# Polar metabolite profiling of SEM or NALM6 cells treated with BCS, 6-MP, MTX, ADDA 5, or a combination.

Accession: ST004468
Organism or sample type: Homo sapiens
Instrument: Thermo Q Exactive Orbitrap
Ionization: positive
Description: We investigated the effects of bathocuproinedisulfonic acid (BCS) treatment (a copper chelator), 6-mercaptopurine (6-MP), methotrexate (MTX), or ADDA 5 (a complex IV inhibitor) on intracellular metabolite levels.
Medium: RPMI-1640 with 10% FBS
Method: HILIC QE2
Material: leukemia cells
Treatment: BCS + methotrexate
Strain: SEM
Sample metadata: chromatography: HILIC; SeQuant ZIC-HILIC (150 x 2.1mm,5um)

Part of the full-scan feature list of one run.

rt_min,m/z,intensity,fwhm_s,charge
0.07,85.076,2.1e6,6,-
0.09,125.090,1.7e7,5,1
0.09,81.045,5.1e6,5,-
0.09,123.079,4.8e6,5,-
0.09,140.082,4.7e6,5,-
0.09,139.074,3.3e6,6,-
0.09,83.060,3.1e6,6,1
0.09,163.098,2.8e6,5,-
0.09,99.055,2.0e6,5,-
0.09,149.082,1.7e6,5,-
0.48,130.159,2.6e6,43,-
0.82,171.149,2.6e6,48,-
1.44,171.149,2.5e6,17,-
1.75,904.590,1.1e7,9,1
1.75,790.558,7.7e6,10,1
1.75,627.534,5.3e6,10,1
1.75,887.562,2.7e6,9,1
1.75,902.574,2.1e6,10,1
1.75,838.558,2.0e6,9,1
1.75,812.544,1.7e6,9,1
1.75,840.572,1.7e6,10,1
1.75,836.543,1.6e6,10,1
1.77,902.393,2.5e6,10,1
1.77,84.508,2.3e6,9,-
1.77,885.366,1.7e6,9,1
1.77,788.543,1.6e6,9,1
1.79,674.285,3.4e6,7,1
1.79,750.539,2.0e6,17,1
1.82,768.551,8.9e6,33,1
1.82,796.619,8.3e6,22,1
1.82,752.556,4.3e6,35,1
1.82,858.598,3.5e6,16,1
1.82,724.525,3.4e6,28,1
1.82,794.567,1.9e6,19,1
1.84,760.583,8.0e7,23,1
1.84,786.599,4.5e7,22,1
1.84,810.598,3.4e7,20,1
1.84,808.583,3.4e7,19,1
1.84,782.568,2.7e7,22,1
1.84,788.613,2.5e7,23,1
1.84,784.582,1.3e7,22,1
1.84,391.284,1.1e7,15,1
1.84,794.603,9.2e6,19,1
1.84,832.584,8.2e6,16,1
1.84,806.568,7.6e6,17,1
1.84,834.599,7.5e6,17,1
1.84,149.023,7.2e6,20,1
1.84,746.568,6.5e6,29,1
1.84,836.613,6.4e6,20,1
1.84,830.568,4.9e6,16,1
1.84,780.552,4.5e6,20,1
1.84,84.508,4.2e6,13,1
1.84,766.536,4.1e6,23,1
1.84,756.552,3.3e6,19,1
1.84,854.567,3.1e6,16,1
1.84,792.588,3.0e6,22,1
1.84,744.589,2.7e6,23,1
1.84,87.399,2.4e6,19,1
1.84,772.619,1.9e6,22,1
1.84,84.620,1.9e6,22,-
1.84,796.582,1.9e6,23,1
1.84,89.842,1.8e6,16,-
1.84,90.066,1.6e6,15,-
1.87,732.553,3.3e7,22,1
1.87,758.567,2.5e7,23,1
1.87,768.588,9.0e6,22,1
1.87,746.605,7.8e6,23,1
1.87,706.537,7.3e6,22,1
1.87,718.573,5.7e6,22,1
1.87,766.572,4.4e6,23,1
1.87,856.582,4.0e6,16,1
1.87,772.583,3.3e6,23,1
1.87,774.598,3.1e6,23,1
1.87,744.553,3.0e6,47,1
1.87,720.587,2.3e6,28,1
1.87,718.537,1.9e6,28,1
1.87,81.394,1.8e6,20,-
1.87,774.634,1.7e6,26,1
1.89,442.037,1.3e7,12,1
1.89,184.073,4.5e6,29,1
1.89,730.537,4.4e6,20,1
1.89,399.250,2.3e6,14,1
1.89,716.558,1.6e6,20,1
1.91,393.285,1.7e7,14,1
1.91,376.259,1.6e7,14,1
1.91,474.009,5.2e6,13,1
1.91,704.524,2.3e6,20,1
1.91,434.312,2.0e6,14,1
1.94,703.573,1.7e7,44,1
1.94,311.185,1.1e7,12,1
1.94,239.128,4.6e6,13,1
1.94,475.088,2.3e6,14,1
1.94,329.005,1.8e6,13,-
1.94,327.008,1.7e6,13,-
1.96,149.060,1.2e7,16,1
1.96,171.138,3.0e6,19,1
1.96,441.126,2.5e6,14,1
1.96,315.122,2.4e6,13,1
1.96,701.556,2.1e6,22,1
1.96,470.068,2.1e6,16,1
1.96,862.624,1.8e6,33,1
1.96,530.288,1.6e6,14,1
1.99,163.075,2.9e6,16,1
2.06,524.371,5.7e6,17,1
2.06,264.078,2.9e6,12,1
2.06,330.054,2.9e6,17,1
2.08,228.196,3.0e6,25,1
2.08,522.355,2.7e6,15,1
2.11,160.043,1.7e7,10,1
2.11,335.106,1.4e7,10,1
2.11,176.071,1.1e7,10,1
2.11,496.340,4.7e6,15,1
2.11,251.185,1.7e6,12,-
2.16,403.124,2.2e6,15,1
2.18,226.180,3.2e7,10,1
2.18,244.190,1.0e7,10,1
2.18,380.036,4.9e6,12,1
2.18,198.185,3.2e6,10,1
2.18,180.175,3.0e6,10,1
2.20,171.149,2.9e6,758,-
2.23,348.064,3.6e7,20,1
2.23,252.098,2.0e6,12,-
2.25,459.067,6.4e6,12,1
2.25,193.061,2.9e6,10,1
2.28,122.096,2.0e6,50,-
2.28,232.108,2.0e6,15,1
2.28,248.103,1.6e6,15,1
2.28,230.175,1.5e6,9,-
2.30,249.134,2.1e7,10,1
2.30,212.165,5.0e6,9,1
2.33,190.098,3.4e6,9,-
2.33,283.175,2.2e6,7,-
2.33,453.343,2.1e6,10,1
2.33,300.201,1.6e6,7,-
2.35,124.063,2.1e7,6,1
2.35,222.032,2.3e6,7,-
2.35,125.071,2.0e6,4,-
2.38,238.082,5.5e7,6,1
2.38,325.103,3.0e7,7,1
2.38,432.085,1.1e7,6,1
2.38,239.148,7.9e6,6,-
2.38,460.081,7.3e6,7,1
2.38,151.087,5.4e6,10,1
2.38,178.098,4.8e6,7,1
2.38,338.098,4.8e6,7,1
2.38,220.072,3.2e6,7,-
2.38,447.096,2.7e6,7,1
2.38,216.123,2.3e6,6,-
2.38,529.049,1.7e6,6,-
2.40,137.071,2.4e7,13,1
2.40,336.064,1.2e7,6,1
2.40,279.097,9.2e6,9,1
2.40,192.160,9.1e6,7,1
2.40,250.118,8.0e6,12,1
2.40,261.087,3.7e6,9,1
2.40,341.097,3.5e6,13,-
2.40,405.140,3.0e6,18,1
2.40,398.047,2.8e6,6,-
2.40,445.052,2.7e6,7,-
2.40,198.149,2.2e6,6,-
2.40,295.092,2.1e6,28,-
2.40,269.113,2.0e6,16,1
2.40,322.103,1.9e6,47,-
2.40,350.080,1.7e6,7,-
2.40,266.113,1.5e6,12,-
2.42,239.066,7.5e8,10,1
2.42,195.076,8.4e7,9,1
2.42,133.076,2.2e7,10,1
2.42,177.066,1.5e7,12,-
2.42,240.064,5.3e6,10,-
2.42,147.055,2.6e6,9,-
2.42,135.055,1.9e6,20,-
2.42,150.079,1.8e6,7,-
2.42,586.124,1.7e6,6,-
2.42,423.151,1.7e6,26,-
2.42,404.075,1.6e6,16,-
2.45,118.086,2.3e6,208,-
2.47,138.079,2.4e6,10,-
2.50,121.076,1.9e7,13,1
2.50,521.084,7.6e6,43,1
2.50,212.095,2.9e6,105,-
2.50,114.091,2.3e6,13,-
2.50,208.108,1.7e6,15,-
2.52,167.082,3.8e8,13,1
2.52,355.113,1.7e7,18,-
2.52,120.068,4.6e6,19,1
2.52,413.126,4.1e6,12,1
2.52,377.095,3.4e6,16,-
2.52,241.081,2.8e6,23,1
2.55,149.071,6.4e7,19,1
2.55,136.063,7.6e6,16,1
2.55,168.079,2.5e6,13,1
2.55,341.141,2.5e6,10,1
2.55,221.056,1.7e6,21,1
2.57,169.097,2.0e7,13,1
2.59,356.117,2.6e6,18,-
2.59,127.087,1.9e6,15,-
2.62,197.092,9.1e6,25,1
2.64,366.075,1.8e7,31,1
2.67,125.071,3.8e6,26,1
2.67,554.107,2.8e6,44,-
2.69,151.097,3.6e6,15,1
2.72,323.087,1.3e7,29,1
2.72,351.082,3.1e6,31,1
2.74,251.102,6.8e6,22,1
2.74,294.054,4.1e6,26,1
2.74,229.071,2.1e6,15,1
2.74,225.087,1.9e6,26,1
2.74,283.092,1.6e6,19,1
2.77,124.063,1.2e7,16,1
2.77,186.076,5.3e6,37,-
2.77,170.045,4.1e6,18,1
2.77,95.060,1.5e6,12,-
2.79,188.055,2.1e6,19,1
2.84,111.055,4.9e6,15,1
2.91,268.129,1.6e6,38,-
2.96,166.098,1.2e8,9,-
2.96,155.082,2.2e7,21,1
2.96,183.077,1.7e7,10,1
2.96,201.087,5.3e6,10,1
2.96,123.055,3.7e6,6,-
2.99,102.055,2.3e7,12,1
2.99,256.093,9.0e6,22,1
2.99,227.066,3.9e6,29,-
3.01,212.055,2.8e6,29,-
3.04,79.021,5.2e7,12,1
3.04,83.060,3.6e6,13,-
3.04,417.020,2.2e6,26,1
3.06,123.055,6.9e6,12,1
3.06,341.043,1.9e6,25,1
3.08,166.098,1.5e8,13,1
3.08,190.098,1.3e7,34,1
3.08,271.092,3.3e6,21,1
3.08,200.055,3.1e6,18,1
3.11,167.095,1.6e6,41,-
3.13,297.108,2.1e6,51,1
3.13,124.087,2.1e6,7,-
3.13,327.118,1.5e6,39,-
3.16,141.066,3.5e6,18,1
3.18,340.113,6.2e6,57,1
3.21,79.021,2.3e7,13,-
3.21,313.103,1.0e7,18,1
3.21,418.070,1.6e6,19,1
3.28,445.108,3.2e6,48,-
3.28,140.071,1.6e6,15,-
3.30,136.087,3.0e6,26,1
3.33,166.098,1.2e8,9,-
3.33,232.081,6.9e6,17,1
3.38,127.039,4.6e6,19,1
3.38,289.091,2.2e6,19,-
3.38,124.087,1.9e6,6,-
3.38,329.097,1.6e6,20,1
3.40,166.098,1.2e8,7,-
3.40,373.124,3.6e6,38,1
3.40,139.087,1.7e6,22,-
3.47,185.092,1.6e8,23,1
3.47,594.041,2.1e6,20,1
3.50,95.060,5.3e6,6,-
3.50,170.081,5.2e6,9,1
3.52,290.087,1.9e7,19,1
3.52,111.055,2.4e6,17,-
3.52,232.154,2.4e6,23,1
3.52,288.071,1.5e6,17,1
3.55,193.078,1.7e6,17,1
3.57,202.071,5.6e6,32,1
3.57,184.061,3.6e6,16,1
3.57,156.066,2.0e6,97,1
3.59,127.087,4.7e6,6,-
3.62,95.060,2.1e7,16,1
3.62,156.077,2.1e6,17,-
3.62,279.058,1.8e6,23,1
3.64,113.071,7.3e7,16,1
3.64,359.108,6.6e6,20,-
3.64,165.066,2.8e6,26,-
3.64,143.082,2.3e6,6,-
3.64,341.097,2.2e6,52,1
3.67,873.921,1.9e6,33,1
3.69,127.087,5.8e6,10,-
3.72,215.103,1.5e7,42,1
3.72,195.077,8.4e6,30,1
3.72,450.933,6.8e6,26,1
3.72,260.112,2.7e6,22,1
3.72,174.076,2.3e6,49,-
3.72,153.066,1.5e6,42,-
3.74,171.076,5.3e6,23,1
3.76,243.097,1.8e6,43,-
3.79,477.950,8.9e6,64,1
3.79,168.066,2.4e6,45,-
3.88,271.092,3.1e6,23,1
3.96,445.978,1.3e8,71,-
3.96,213.087,1.2e7,75,-
3.96,214.071,3.5e6,20,1
3.98,232.081,3.3e7,17,1
3.98,172.060,9.7e6,22,1
3.98,335.106,3.0e6,49,1
3.98,196.061,1.9e6,46,1
3.98,230.066,1.6e6,23,1
4.03,446.981,2.3e7,69,-
4.05,180.087,1.3e7,32,1
4.05,130.050,2.0e6,6,-
4.08,113.071,5.9e6,10,-
4.08,104.071,2.7e6,22,-
4.10,448.976,2.8e6,72,-
4.10,157.097,1.8e6,32,1
4.12,301.103,2.8e6,48,1
4.12,79.021,2.1e6,23,-
4.15,343.113,4.0e7,35,1
4.17,151.087,2.5e6,59,1
4.24,130.050,9.5e6,16,1
4.27,257.077,2.0e8,64,1
4.27,447.973,1.6e7,69,-
4.27,136.062,1.5e7,17,1
4.27,410.940,4.1e6,72,-
4.29,143.082,2.1e7,19,1
4.29,125.071,4.2e6,29,1
4.41,239.066,1.2e7,6,1
4.41,814.933,3.1e6,169,1
4.41,118.086,2.1e6,59,-
4.41,127.087,1.6e6,6,-
4.46,204.087,8.5e6,25,1
4.51,239.066,9.9e6,6,-
4.51,148.060,3.1e6,7,-
4.53,117.085,6.8e6,16,1
4.56,220.118,2.4e6,77,-
4.61,120.081,1.7e6,9,-
4.63,287.087,3.2e6,66,-
4.68,289.055,1.8e7,20,1
4.73,230.113,2.4e6,22,1
4.73,192.087,2.2e6,23,1
4.73,117.085,2.1e6,7,-
4.75,201.087,6.2e6,40,1
4.89,148.060,1.3e7,43,-
4.89,231.097,4.8e6,53,-
4.89,120.066,3.3e6,13,-
4.89,172.106,2.2e6,22,-
4.92,176.114,2.2e7,22,-
4.92,166.086,1.4e7,20,1
4.94,129.105,2.4e7,22,-
4.94,120.081,1.2e7,20,1
4.94,126.101,2.5e6,19,1
4.94,175.110,1.8e6,22,-
5.04,168.066,5.8e6,25,-
5.06,138.055,2.1e6,13,1
5.06,183.077,1.7e6,23,1
5.09,186.076,1.6e7,25,1
5.11,185.092,1.4e7,26,1
5.11,120.066,3.4e6,19,-
5.11,124.063,1.7e6,26,1
5.18,157.061,8.3e6,45,1
5.21,202.071,2.5e6,25,1
5.26,155.082,3.1e6,26,1
5.26,812.977,1.7e6,74,-
5.28,173.092,2.7e7,20,1
5.28,225.087,1.9e6,20,-
5.28,88.076,1.5e6,17,-
5.38,111.055,4.6e6,16,1
5.38,129.066,2.7e6,13,1
5.40,809.977,2.3e7,84,-
5.40,416.000,1.7e7,84,-
5.40,413.983,1.9e6,64,-
5.59,192.087,7.3e6,36,1
5.62,204.123,1.8e6,20,1
5.64,414.005,2.1e8,84,1
5.64,127.062,3.5e6,16,1
5.64,417.004,2.9e6,74,-
5.67,810.980,8.4e6,84,1
5.69,127.062,3.3e6,19,1
5.69,118.086,2.0e6,4,-
5.71,378.968,4.9e6,84,1
5.71,158.045,2.4e6,23,-
5.81,353.116,3.0e6,12,1
5.83,415.098,4.0e7,13,1
5.83,86.096,1.3e7,7,-
5.83,438.060,1.2e7,26,1
5.83,431.093,8.1e6,12,1
5.83,287.087,7.7e6,13,1
5.83,92.110,5.5e6,7,-
5.83,285.071,2.8e6,13,1
5.83,332.097,1.9e6,13,1
5.86,359.108,1.8e6,19,1
5.88,215.066,1.8e6,32,1
5.91,132.102,3.9e7,17,1
5.93,139.119,1.8e7,17,-
5.93,86.096,1.7e7,13,1
5.93,118.086,1.2e7,19,1
5.93,92.110,7.6e6,13,-
5.93,301.049,5.6e6,17,1
5.93,364.989,2.2e6,78,1
5.96,418.961,3.8e6,177,-
5.96,245.066,2.8e6,23,1
5.96,168.011,2.4e6,36,1
5.96,207.077,1.6e6,17,1
5.98,263.076,3.7e6,20,1
6.00,283.038,1.5e6,39,1
6.03,225.087,2.0e6,25,1
6.10,156.072,7.8e6,6,-
6.10,138.049,3.1e6,6,-
6.15,196.061,4.2e6,30,1
6.17,231.097,7.8e6,55,1
6.17,262.092,2.7e6,61,1
